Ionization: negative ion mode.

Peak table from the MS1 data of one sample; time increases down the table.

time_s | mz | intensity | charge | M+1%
1613 | 449.203 | 1.7e3 | - | -
1613 | 329.700 | 1.5e3 | - | -
1613 | 445.170 | 1.2e3 | - | -
1613 | 522.204 | 1.2e3 | - | -
1613 | 546.049 | 1.2e3 | - | -
1613 | 651.346 | 1.2e3 | - | -
1616 | 1136.668 | 1.4e3 | - | -
1619 | 1213.681 | 3.2e3 | 1 | 67
1619 | 595.132 | 1.6e3 | - | -
1621 | 471.188 | 8.1e3 | 1 | 22
1621 | 405.177 | 3.3e3 | - | -
1621 | 427.198 | 2.7e3 | 1 | 18
1621 | 1110.538 | 2.5e3 | - | -
1621 | 392.081 | 2.4e3 | - | -
1621 | 539.175 | 2.3e3 | - | -
1624 | 1320.660 | 1.3e3 | 1 | 104
1629 | 377.182 | 7.6e3 | 1 | 18
1629 | 356.935 | 2.5e3 | - | -
1629 | 174.052 | 1.6e3 | - | -
1632 | 578.147 | 2.6e3 | - | -
1632 | 478.061 | 2.5e3 | - | -
1632 | 1319.657 | 1.6e3 | - | -
1632 | 710.264 | 1.1e3 | - | -
1635 | 291.145 | 1.8e3 | - | -
1635 | 427.123 | 1.6e3 | - | -
1635 | 951.320 | 1.1e3 | - | -
1637 | 286.950 | 1.2e4 | - | -
1637 | 288.947 | 8.3e3 | - | -
1637 | 359.135 | 8.1e3 | 1 | 13
1637 | 417.094 | 2.5e3 | - | -
1637 | 395.112 | 2.5e3 | - | -
1637 | 725.166 | 1.7e3 | - | -
1637 | 579.106 | 1.3e3 | - | -
1637 | 689.115 | 1.2e3 | - | -
1637 | 276.921 | 1.1e3 | - | -
1639 | 384.080 | 1.5e3 | - | -
1639 | 345.156 | 1.3e3 | - | -
1639 | 335.135 | 1.0e3 | - | -
1642 | 833.362 | 3.0e3 | - | -
1642 | 426.135 | 1.2e3 | - | -
